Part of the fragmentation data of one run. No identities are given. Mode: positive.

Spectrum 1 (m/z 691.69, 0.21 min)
377.27/100.0
673.38/52.6
395.25/43.3
378.23/20.6
674.40/15.7
359.31/14.2
630.19/10.0
510.27/7.4
396.25/6.5
528.10/6.1
331.32/4.8
549.40/4.6
509.20/3.8
335.39/3.5

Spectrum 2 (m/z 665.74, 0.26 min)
647.12/100.0
646.28/52.1
647.95/49.5
648.77/46.1
587.86/21.4
619.10/15.3
542.09/11.6
621.00/10.4
605.41/5.9
551.91/3.3
620.09/3.2
588.91/2.9
604.45/2.9
638.91/2.9

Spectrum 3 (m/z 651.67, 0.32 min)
632.93/100.0
633.99/49.8
632.04/32.8
634.91/29.8
609.00/14.8
624.67/13.6
553.08/10.9
606.82/9.7
566.96/9.4
591.03/8.1
606.19/7.8
535.09/7.5
608.18/7.5
578.95/5.9

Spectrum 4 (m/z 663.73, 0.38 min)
644.99/100.0
645.93/62.6
644.21/59.3
646.93/39.7
618.22/28.1
500.28/9.2
620.59/7.3
547.14/6.6
619.04/6.2
634.23/4.6
581.00/2.5
536.18/2.5
595.09/2.5
633.00/2.4

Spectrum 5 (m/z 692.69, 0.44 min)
673.26/100.0
631.16/79.4
529.21/69.3
511.11/59.9
377.23/54.2
674.20/41.1
509.15/35.1
395.36/25.5
510.14/23.3
367.14/20.0
647.36/19.6
675.20/15.0
632.19/14.3
528.19/13.4

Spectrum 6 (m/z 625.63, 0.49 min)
607.26/100.0
351.27/91.9
606.25/50.6
369.27/31.0
608.23/17.2
350.28/14.2
349.30/9.6
352.28/9.6
333.25/8.6
509.97/7.7
368.27/5.4
324.20/5.0
323.24/5.0
367.24/4.1

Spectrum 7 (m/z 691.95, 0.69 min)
377.22/100.0
630.19/93.2
510.14/72.2
673.32/67.6
528.17/54.7
395.26/38.2
509.13/37.5
529.15/30.4
631.21/26.6
672.20/24.6
549.41/24.3
365.11/22.3
674.36/21.4
527.16/20.9

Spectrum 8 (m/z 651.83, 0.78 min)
633.75/100.0
632.92/67.3
632.27/60.3
634.75/34.0
534.75/27.2
532.74/22.9
606.98/13.5
566.80/11.9
590.93/8.3
612.73/8.3
568.86/7.6
607.86/6.8
596.96/5.9
578.95/5.8

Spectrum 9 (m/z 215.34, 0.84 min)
196.90/100.0
146.94/30.7
197.93/30.2
186.98/25.6
199.01/17.7
185.96/17.3
196.01/13.6
199.97/11.2
172.00/10.6
170.95/9.9
154.91/8.9
169.99/7.9
168.92/7.6
69.78/7.4

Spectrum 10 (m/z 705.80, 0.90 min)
645.11/100.0
687.18/59.6
543.06/54.3
688.29/42.0
525.07/33.6
686.19/32.5
646.09/27.8
544.06/13.7
689.25/11.8
661.04/10.4
660.02/9.6
647.15/9.4
381.03/9.1
589.28/8.2

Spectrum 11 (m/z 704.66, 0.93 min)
645.10/100.0
687.26/55.7
543.08/52.7
686.14/47.4
685.17/45.4
525.05/27.8
659.08/19.6
657.97/13.4
661.13/12.4
660.08/10.0
643.33/8.8
688.17/8.6
563.34/8.4
646.29/8.1

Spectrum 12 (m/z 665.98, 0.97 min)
647.29/100.0
646.33/79.3
351.23/61.5
350.21/27.8
648.32/27.1
369.20/25.0
349.22/23.1
629.35/22.6
367.19/11.3
368.25/9.4
347.22/8.9
333.28/7.7
383.28/7.5
621.31/7.3

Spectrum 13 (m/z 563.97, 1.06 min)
545.28/100.0
504.31/95.1
239.00/56.6
546.23/53.2
251.11/45.4
233.17/44.1
505.34/22.9
490.32/22.3
503.27/21.8
489.31/14.4
491.37/11.9
547.32/10.6
519.09/10.1
307.32/8.7

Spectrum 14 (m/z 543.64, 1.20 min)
525.06/100.0
524.08/69.0
483.03/65.3
526.06/62.5
380.99/47.5
363.03/18.1
498.08/16.6
500.14/14.6
499.16/14.1
484.08/12.9
458.81/12.2
496.87/11.4
527.02/11.4
412.19/11.1

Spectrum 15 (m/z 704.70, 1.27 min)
645.13/100.0
687.17/63.3
543.09/52.0
686.03/49.9
685.09/35.4
525.15/27.8
658.98/24.5
660.12/16.9
661.20/16.3
688.06/15.7
646.23/9.1
607.04/8.0
620.86/7.6
643.16/6.4

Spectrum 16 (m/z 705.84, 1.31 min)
645.10/100.0
543.06/50.4
687.28/39.1
688.23/35.9
525.10/27.9
686.22/27.7
646.11/22.7
544.11/13.1
647.22/10.7
689.12/9.6
661.04/9.4
660.04/7.8
662.13/7.4
663.11/5.0

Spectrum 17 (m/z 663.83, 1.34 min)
644.39/100.0
646.05/56.2
645.22/49.0
646.89/23.9
619.18/15.4
618.14/11.7
590.13/5.9
533.09/3.2
602.91/3.1

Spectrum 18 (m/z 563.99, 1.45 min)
545.30/100.0
504.24/98.6
546.21/50.7
239.02/48.1
251.13/47.1
233.16/37.5
505.28/31.1
503.19/25.9
490.27/24.4
491.20/13.4
547.29/12.4
489.30/10.3
548.24/7.5
250.01/7.4

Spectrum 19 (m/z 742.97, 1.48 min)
699.25/100.0
684.32/53.4
698.31/14.7
685.37/13.8
724.30/11.3
601.08/9.5
445.15/5.7
725.20/4.8
700.28/4.6
683.30/3.9
619.32/3.4
723.48/2.8
581.29/2.1
446.50/2.1

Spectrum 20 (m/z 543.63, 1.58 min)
525.07/100.0
483.07/74.3
526.08/74.0
524.04/59.7
381.01/46.1
499.17/22.8
526.95/20.0
500.11/18.9
412.12/18.0
498.01/17.5
363.07/17.2
458.85/15.6
481.18/15.5
484.02/14.8

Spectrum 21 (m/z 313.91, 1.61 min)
296.21/100.0
294.95/39.1
297.20/23.9
167.94/19.8
270.96/12.3
196.75/11.9
253.17/8.9
245.95/8.8
268.98/7.8
212.86/6.9
168.94/6.3
198.96/5.9
285.14/5.9
244.86/5.8

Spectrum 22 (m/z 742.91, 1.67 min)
699.27/100.0
684.28/87.7
724.17/73.8
725.17/45.5
698.28/38.8
723.34/24.3
445.30/22.4
685.27/12.5
700.43/12.3
695.92/10.8
726.32/9.6
627.42/9.0
683.21/8.5
657.97/8.0

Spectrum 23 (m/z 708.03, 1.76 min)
375.23/100.0
411.23/78.5
671.35/74.4
689.33/69.8
433.32/54.8
690.40/38.0
393.21/37.7
672.39/24.2
376.23/22.2
412.24/18.2
565.41/14.0
434.31/12.6
661.94/12.2
688.26/11.8

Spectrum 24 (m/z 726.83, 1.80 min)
683.29/100.0
707.33/19.6
529.37/13.6
708.27/13.3
684.32/13.2
585.48/10.8
709.34/8.7
682.29/7.7
669.40/6.7
429.32/6.5
443.29/6.4
471.33/5.7
657.82/5.3
710.43/5.0

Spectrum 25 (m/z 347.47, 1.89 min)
345.04/100.0
200.95/82.1
202.96/52.8
329.13/45.5
218.92/28.5
343.13/24.4
232.93/23.5
330.17/18.8
337.99/14.1
136.01/12.4
319.07/11.9
257.14/10.7
244.91/9.3
306.16/8.3

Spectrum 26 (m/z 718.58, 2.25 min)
563.44/100.0
576.44/10.6
564.47/10.4
577.51/8.2
701.22/6.2
699.21/5.4
562.67/4.8
700.24/4.2
673.05/3.4
650.87/2.4
634.77/2.4
671.89/2.1
674.55/2.0

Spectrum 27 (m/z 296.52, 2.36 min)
103.89/100.0
236.87/37.5
278.10/35.4
279.03/23.5
254.22/9.6
252.04/7.6
253.04/7.1
280.17/4.5
165.92/4.2
268.09/4.2
104.93/4.2
267.11/3.9
266.01/3.4
200.91/3.1

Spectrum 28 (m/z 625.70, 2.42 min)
607.35/100.0
351.27/97.2
606.36/60.5
369.26/34.6
608.35/21.1
352.25/17.8
350.26/14.5
333.27/9.2
349.25/8.9
323.21/6.5
324.34/5.9
370.26/4.7
368.24/4.6
367.19/2.9

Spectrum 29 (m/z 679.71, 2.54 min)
660.28/100.0
661.35/95.4
662.48/39.4
377.32/34.7
378.21/33.3
347.19/29.4
433.25/28.8
643.30/28.0
383.17/22.3
365.27/15.4
396.41/13.6
634.00/12.7
395.34/11.1
635.34/10.4

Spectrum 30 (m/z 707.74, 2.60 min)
689.15/100.0
688.12/91.7
646.17/71.0
690.16/57.8
647.08/36.9
544.19/31.1
661.94/28.6
663.17/26.8
526.03/18.5
691.09/17.9
623.00/16.1
648.22/14.4
660.81/12.8
645.30/12.4

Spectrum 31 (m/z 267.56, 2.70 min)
222.91/100.0
135.90/51.3
248.92/42.4
249.96/16.4
223.92/14.6
252.07/13.7
114.72/11.0
250.97/9.7
239.02/9.6
94.79/8.5
253.14/7.8
240.12/7.1
176.98/5.3
222.16/4.4

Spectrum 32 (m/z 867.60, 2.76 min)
807.16/100.0
705.15/65.2
849.15/47.0
808.16/44.8
850.27/29.4
706.19/23.3
687.22/21.6
848.07/19.7
543.18/12.9
688.25/10.2
822.03/8.4
821.08/7.9
747.11/6.5
525.06/5.5

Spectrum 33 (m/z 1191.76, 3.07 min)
1131.23/100.0
1071.24/60.6
1132.24/57.8
1029.24/56.7
1011.22/30.4
1072.30/29.2
1030.30/26.4
867.23/19.8
1173.39/16.7
849.25/16.1
1012.30/12.0
1174.33/10.5
705.19/8.4
1172.41/5.2

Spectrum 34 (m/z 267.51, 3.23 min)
222.90/100.0
135.90/13.1
248.95/12.9
223.92/11.8
94.69/8.9
249.97/6.2
252.07/5.8
114.70/4.2
238.99/3.7
240.11/2.8
251.04/2.7
253.13/2.5
240.81/2.0

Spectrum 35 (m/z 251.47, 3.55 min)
233.00/100.0
206.89/96.6
190.87/68.4
114.68/41.2
223.06/36.8
234.04/36.0
236.02/32.2
207.91/30.8
224.91/28.0
208.92/27.3
118.80/21.7
223.95/14.0
166.91/13.0
205.05/9.6

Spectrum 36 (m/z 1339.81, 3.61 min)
1218.41/100.0
1278.35/77.6
1217.45/49.1
1176.37/40.3
1219.42/36.9
1277.47/36.6
1158.41/31.1
1319.72/23.0
1321.01/21.0
1320.29/19.2
1175.39/18.7
1292.33/17.4
1279.43/16.9
1014.33/14.6

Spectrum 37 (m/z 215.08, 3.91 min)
168.92/100.0
126.84/32.8
196.97/12.1
96.90/8.2
186.96/7.1
108.93/7.0

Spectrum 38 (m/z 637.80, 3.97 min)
323.19/100.0
619.30/85.0
341.18/34.7
351.24/18.8
620.32/17.9
324.27/15.4
305.19/12.7
369.33/6.7
342.29/6.1
352.34/3.7
277.33/3.2
601.48/2.9
281.31/2.9
333.34/2.3

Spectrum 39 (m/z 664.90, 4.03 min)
351.28/100.0
349.25/85.8
645.34/79.6
647.33/55.0
369.24/39.2
367.25/29.4
646.41/23.1
350.27/21.1
333.37/15.8
377.34/8.8
331.39/7.4
368.23/7.3
629.48/5.2
305.45/4.5

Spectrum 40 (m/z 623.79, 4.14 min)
605.30/100.0
349.18/63.0
606.31/26.9
367.19/22.3
323.18/21.4
350.21/14.1
341.34/6.9
377.27/6.2
324.22/6.0
351.29/6.0
368.15/5.8
331.39/4.7
604.33/4.5
305.28/3.6

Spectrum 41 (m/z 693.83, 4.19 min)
632.31/100.0
530.28/60.2
675.08/54.7
676.19/50.1
674.31/46.7
512.28/35.8
510.21/33.3
529.19/22.3
511.18/19.4
677.11/19.0
509.22/12.1
528.28/9.7
624.91/8.5
368.18/7.7

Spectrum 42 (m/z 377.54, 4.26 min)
359.09/100.0
360.06/92.0
358.18/32.7
336.65/27.4
243.08/22.7
347.09/20.1
334.07/15.6
347.63/15.6
317.12/13.3
333.12/13.3
320.87/11.2
332.14/10.2
348.22/8.7
296.06/8.5

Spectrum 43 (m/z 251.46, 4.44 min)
206.85/100.0
232.99/81.1
233.98/55.3
236.08/45.9
207.91/37.9
224.88/35.7
223.01/35.1
237.09/20.7
190.94/20.3
224.05/20.0
208.90/19.2
235.06/14.0
136.85/12.4
78.71/10.7

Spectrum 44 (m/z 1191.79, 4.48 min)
1131.19/100.0
1071.35/49.2
1132.19/47.2
1029.26/46.2
1072.33/24.8
1011.25/22.2
1030.33/17.1
1173.32/14.6
867.20/13.3
849.16/12.6
1012.27/8.3
1174.47/8.2
1172.47/5.3
705.20/4.4

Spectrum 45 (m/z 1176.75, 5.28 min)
1115.27/100.0
1013.26/77.7
1055.25/65.6
1116.29/57.6
995.25/50.0
1014.26/44.9
1056.32/35.1
851.27/33.9
833.24/31.0
689.18/24.8
996.29/24.4
1117.32/18.1
834.34/16.0
671.19/14.9

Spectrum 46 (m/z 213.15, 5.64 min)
194.90/100.0
195.92/71.3
115.83/45.7
168.91/37.1
184.94/35.9
144.92/31.8
146.95/27.0
196.97/25.1
183.95/24.0
69.72/23.5
193.95/20.2
197.98/18.4
185.93/13.2
171.02/12.4

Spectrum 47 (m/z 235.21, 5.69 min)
202.93/100.0
203.91/92.8
216.95/45.9
201.93/32.7
190.92/30.1
220.78/29.4
221.80/25.0
167.94/24.9
206.99/16.3
217.93/16.3
216.01/12.6
234.87/12.2
191.93/10.4
208.01/8.8

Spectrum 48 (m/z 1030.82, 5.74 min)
969.22/100.0
867.17/47.9
970.20/35.0
849.16/22.4
909.27/20.8
868.21/13.6
1011.23/12.6
971.27/12.2
1012.24/10.5
705.24/9.9
850.27/6.9
910.13/6.6
687.21/6.3
869.27/4.9

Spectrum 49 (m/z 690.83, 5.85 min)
629.16/100.0
509.16/93.4
527.17/74.3
630.13/28.3
365.08/26.4
671.21/22.0
510.15/19.4
528.17/17.2
347.07/16.6
672.21/7.2
631.20/6.4
569.15/6.0
529.15/5.8
511.14/4.5

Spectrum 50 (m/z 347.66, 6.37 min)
345.04/100.0
200.88/52.1
202.93/47.1
329.01/23.3
330.02/19.1
218.84/15.7
343.01/14.9
226.95/14.0
232.87/13.0
135.97/9.6
344.03/9.4
256.98/9.3
244.94/9.1
203.92/8.1

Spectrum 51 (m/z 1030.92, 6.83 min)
969.23/100.0
867.18/43.2
970.28/35.7
849.21/18.6
909.18/17.2
868.23/16.6
971.32/14.6
1011.21/13.3
705.13/10.3
1012.34/9.1
687.24/8.2
850.28/7.0
869.22/6.9
910.19/6.2

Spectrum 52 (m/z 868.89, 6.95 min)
807.21/100.0
705.28/35.9
808.18/25.4
851.35/22.4
687.21/21.5
850.19/19.9
706.23/15.1
809.25/14.6
849.22/14.5
822.77/13.4
852.29/12.6
800.92/11.5
784.53/9.1
688.24/8.1

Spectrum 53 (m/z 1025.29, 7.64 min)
1006.41/100.0
1007.29/62.0
1005.47/48.8
979.37/17.9
980.31/14.2
963.73/11.4
995.39/10.6
1008.17/9.7
956.68/8.6
981.45/8.5
989.27/7.0
978.10/6.7
956.00/6.2
863.07/6.0

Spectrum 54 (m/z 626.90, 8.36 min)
607.27/100.0
351.26/57.6
608.23/48.3
369.18/21.2
609.36/15.8
352.30/15.5
370.26/5.5
333.30/3.8
583.19/3.2
580.05/2.7
350.27/2.5
512.11/2.5
582.11/2.3
610.29/2.1

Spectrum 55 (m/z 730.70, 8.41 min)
671.13/100.0
712.25/99.7
713.23/94.0
569.24/83.9
686.28/73.9
711.26/70.8
509.20/40.7
687.32/37.3
615.24/36.4
685.16/36.2
575.39/34.9
407.15/27.6
589.52/26.9
669.19/21.0

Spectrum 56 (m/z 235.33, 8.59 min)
202.92/100.0
203.91/75.5
190.93/49.7
167.93/38.0
216.94/34.7
220.79/29.5
206.98/21.7
221.80/17.3
191.92/16.1
208.00/15.2
217.95/14.9
208.88/14.7
216.03/12.0
201.93/10.2

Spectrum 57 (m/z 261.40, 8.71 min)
233.01/100.0
234.01/81.2
243.00/72.6
243.97/37.5
205.94/30.7
218.01/26.4
192.87/20.2
242.10/18.8
124.74/18.4
232.08/17.0
217.09/17.0
200.99/15.3
161.04/14.8
235.06/14.0

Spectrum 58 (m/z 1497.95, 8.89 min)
1379.37/100.0
1439.37/61.6
1337.44/55.2
1175.39/25.3
1157.39/24.5
1319.31/24.2
1013.39/16.9
995.36/13.2
851.37/9.3
833.37/6.6
1481.53/5.2
671.25/4.9
766.53/4.9
1277.46/4.2

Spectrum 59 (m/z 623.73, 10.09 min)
605.28/100.0
349.20/45.1
323.20/42.2
606.26/26.7
367.23/17.6
341.22/14.5
351.24/12.0
350.19/8.9
324.23/6.3
377.27/5.9
604.22/5.4
305.19/5.1
509.90/4.8
369.23/4.5

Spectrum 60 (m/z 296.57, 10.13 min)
278.01/100.0
103.96/80.1
279.00/64.4
165.85/40.4
236.89/31.2
252.96/28.0
254.13/26.2
254.93/23.5
280.16/23.4
269.05/22.3
252.01/20.3
268.07/17.4
266.05/15.9
281.99/10.5

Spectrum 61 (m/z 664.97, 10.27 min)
351.26/100.0
645.34/83.3
349.25/65.8
647.38/62.3
369.23/38.6
646.40/29.1
367.24/26.3
350.28/16.5
377.21/15.1
333.27/14.6
629.27/9.6
331.35/7.3
395.24/6.6
368.27/6.3

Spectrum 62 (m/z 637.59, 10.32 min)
619.26/100.0
323.21/74.5
341.21/30.6
351.25/28.4
620.15/22.8
337.22/18.9
369.22/10.3
618.12/10.2
305.17/9.8
355.24/6.6
324.19/6.4
377.25/6.2
593.19/5.0
601.26/4.2

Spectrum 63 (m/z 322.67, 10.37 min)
305.11/100.0
114.86/61.7
304.02/27.4
281.25/14.1
192.96/9.4
234.22/9.2
279.05/7.1
306.15/6.5
280.19/6.0
294.11/5.9
277.14/4.2
276.14/4.1
278.04/3.9
293.04/3.6

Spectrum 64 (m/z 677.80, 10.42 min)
377.25/100.0
659.30/85.7
395.28/36.8
660.28/31.8
378.24/22.9
359.30/10.0
396.27/8.0
596.27/5.3
658.23/5.2
535.44/3.5
632.16/3.4
335.28/3.3
515.35/2.9
376.73/2.9

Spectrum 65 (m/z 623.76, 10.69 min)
605.29/100.0
323.22/38.3
349.23/36.8
606.30/20.8
367.23/15.6
341.22/14.0
351.27/11.8
604.28/7.1
350.27/6.8
377.26/5.8
324.22/5.4
509.95/5.1
331.20/3.8
369.25/3.8

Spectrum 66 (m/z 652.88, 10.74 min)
633.34/100.0
351.25/40.1
377.22/39.3
634.36/30.8
395.28/14.9
369.23/14.7
378.18/14.0
352.28/10.8
635.40/7.0
396.28/4.6
333.21/3.9
370.28/3.5
359.36/2.9
379.34/2.6

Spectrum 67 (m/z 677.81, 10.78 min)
377.24/100.0
659.32/88.9
395.25/37.1
660.33/28.4
378.21/22.9
359.28/11.3
658.25/7.1
396.28/7.1
535.41/4.9
632.10/4.0
633.30/3.4
596.28/3.1
335.29/3.0
331.36/3.0

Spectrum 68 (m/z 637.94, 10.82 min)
619.37/100.0
323.20/63.1
620.35/27.1
337.20/23.9
341.22/22.5
351.25/21.5
618.47/11.3
324.28/9.5
355.21/8.5
369.24/8.3
305.28/8.3
593.25/7.2
601.19/5.2
377.39/5.1

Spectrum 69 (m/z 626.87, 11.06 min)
607.36/100.0
351.26/60.7
608.39/28.1
369.24/22.9
352.26/18.6
609.43/7.5
370.23/5.8
333.25/4.4
353.22/3.0

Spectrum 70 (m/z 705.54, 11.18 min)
563.45/100.0
645.09/49.0
564.46/48.7
687.18/29.8
543.10/29.3
688.20/20.0
525.08/17.4
686.05/16.0
549.36/12.9
646.07/11.6
661.20/10.1
660.00/8.8
550.46/6.4
644.12/5.3

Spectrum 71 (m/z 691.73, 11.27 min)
377.27/100.0
673.23/51.2
395.28/36.2
549.40/31.8
630.17/23.8
510.11/19.2
674.42/18.7
378.26/18.3
550.40/15.9
528.15/15.8
359.29/11.6
672.11/10.1
673.77/9.8
647.30/9.0

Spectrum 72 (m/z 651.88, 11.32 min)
633.33/100.0
351.27/56.1
377.25/49.6
634.31/30.5
369.25/19.8
632.30/18.8
395.23/18.1
378.23/12.4
352.29/10.6
333.25/6.3
350.29/5.9
396.17/4.8
359.27/4.5
349.24/4.4

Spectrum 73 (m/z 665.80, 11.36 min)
351.25/100.0
647.33/81.5
369.25/37.5
648.32/25.6
646.28/23.3
352.25/17.7
333.25/12.5
350.29/10.8
629.29/9.3
349.23/7.5
370.32/6.6
383.18/6.3
365.22/5.5
347.24/4.9

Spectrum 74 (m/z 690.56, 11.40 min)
629.18/100.0
509.12/87.2
527.13/82.8
377.26/79.3
673.33/55.4
549.40/53.7
395.24/35.2
365.08/30.2
671.11/27.8
630.19/23.8
347.07/19.3
528.10/18.7
672.12/17.8
510.15/17.1

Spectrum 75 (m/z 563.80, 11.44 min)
504.28/100.0
545.26/96.7
546.22/50.5
505.31/30.9
239.03/27.9
503.24/27.8
251.12/27.8
490.26/22.4
233.10/20.3
491.24/15.6
478.83/12.4
479.84/10.5
489.36/10.5
516.93/9.7

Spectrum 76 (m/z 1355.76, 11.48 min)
1233.25/100.0
1293.30/86.7
1294.31/69.0
1234.28/67.2
1191.27/56.1
1192.30/39.7
1235.29/34.1
1295.33/29.0
1029.20/25.0
1173.32/22.4
1193.31/17.5
1030.26/17.2
1174.38/12.6
1011.32/12.1

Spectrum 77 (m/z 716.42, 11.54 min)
575.41/100.0
671.21/23.4
698.27/20.6
696.85/18.9
672.26/15.5
699.20/14.6
697.48/13.4
668.95/12.0
561.39/10.5
601.35/10.5
670.04/8.6
630.62/7.3
646.90/6.8
600.34/5.9

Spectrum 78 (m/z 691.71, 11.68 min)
377.26/100.0
673.37/53.6
395.28/41.2
549.41/26.9
378.26/19.0
674.37/13.7
359.29/13.2
550.42/10.5
630.18/9.8
510.14/7.6
528.18/7.0
396.28/6.4
672.22/5.6
509.17/4.0

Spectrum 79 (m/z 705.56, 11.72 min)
563.45/100.0
564.45/39.8
549.40/18.7
645.08/9.9
687.25/8.5
550.42/7.3
543.08/5.8
686.21/4.3
688.18/3.5
525.21/3.3
659.98/3.1
646.11/2.6

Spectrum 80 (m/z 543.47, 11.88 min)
525.09/100.0
524.04/87.0
526.10/63.2
381.11/59.6
483.07/57.9
498.09/24.5
499.12/23.9
496.94/22.8
362.98/22.1
500.20/20.8
474.93/19.1
458.87/18.5
481.21/17.0
495.92/15.4

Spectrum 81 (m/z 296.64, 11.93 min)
279.06/100.0
103.88/82.3
278.06/80.7
165.88/52.3
253.02/41.4
254.22/24.2
280.08/22.5
269.07/21.2
237.01/19.3
252.01/17.8
200.85/17.3
255.04/14.5
251.14/12.8
268.22/10.9

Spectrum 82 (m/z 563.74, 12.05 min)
545.21/100.0
546.15/71.4
504.27/70.0
239.01/66.4
251.13/52.7
233.14/49.4
505.26/28.3
503.21/26.7
544.20/23.0
490.22/18.1
518.05/16.7
547.25/16.3
520.11/15.1
517.02/14.3

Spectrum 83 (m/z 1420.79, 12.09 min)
716.29/100.0
563.48/93.8
575.46/83.7
704.37/54.7
1258.41/30.7
589.50/27.1
1401.34/27.0
1389.41/12.4
1402.41/11.2
690.41/10.5
1389.91/5.3
730.18/5.1
1310.73/5.0
1259.27/4.9

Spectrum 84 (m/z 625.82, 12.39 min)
607.32/100.0
351.24/87.6
606.34/69.2
369.23/31.9
608.34/25.7
352.25/17.7
350.33/11.6
324.20/8.9
323.22/8.5
333.19/8.1
349.28/6.5
370.22/6.0
368.28/5.1
342.27/3.3

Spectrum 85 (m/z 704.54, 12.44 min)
563.38/100.0
645.11/13.9
686.27/11.6
685.19/9.6
543.12/9.5
549.47/9.0
687.24/9.0
589.29/6.1
659.07/4.8
525.17/4.2
660.23/3.7
562.41/3.1
657.08/2.3
658.06/2.3

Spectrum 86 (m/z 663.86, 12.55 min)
349.22/100.0
645.27/81.5
367.24/42.8
646.27/27.8
350.23/20.1
377.25/17.3
331.24/13.1
368.21/7.8
395.24/7.3
644.23/4.7
378.23/4.0
303.28/3.5
307.28/3.4
542.07/2.9

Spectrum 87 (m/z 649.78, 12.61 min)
631.29/100.0
349.19/66.5
632.32/27.4
367.25/26.0
630.26/14.7
377.34/11.3
350.31/9.3
331.28/8.0
604.14/6.2
605.17/5.3
606.23/4.2
615.27/4.2
395.34/3.9
534.33/3.8

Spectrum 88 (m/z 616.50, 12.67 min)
557.19/100.0
558.18/35.2
598.20/12.3
543.13/6.7
599.15/6.0
597.22/5.9
556.21/3.5
544.23/3.1
601.15/2.2
571.15/2.2

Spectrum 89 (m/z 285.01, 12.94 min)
266.97/100.0
268.08/57.6
266.04/38.3
256.06/14.7
257.14/11.2
241.04/9.9
242.00/8.1
240.09/8.1
225.02/8.0
269.13/7.1
251.11/7.1
258.99/6.6
239.07/6.1
215.96/4.4

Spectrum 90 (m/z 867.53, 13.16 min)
807.26/100.0
705.21/47.8
849.35/23.1
687.32/10.6
543.09/6.4
808.23/4.4

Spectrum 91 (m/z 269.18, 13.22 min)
250.93/100.0
224.90/92.5
223.90/69.1
135.96/55.0
253.12/41.5
250.02/24.4
252.01/18.5
226.03/13.6
223.04/13.3
211.06/13.0
241.12/9.0
240.13/8.8
254.05/7.1
96.77/6.8

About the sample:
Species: Serratia liquefaciens
Mass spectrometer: LTQ FT
Run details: method: flow-probe liquid microjunction sampling, LTQ FT, MS1; material: microbial culture
Title: 40 Microbial Strains Worldwide Real-Time Metabolomics Using Flow-Probe Raw Thermo Files
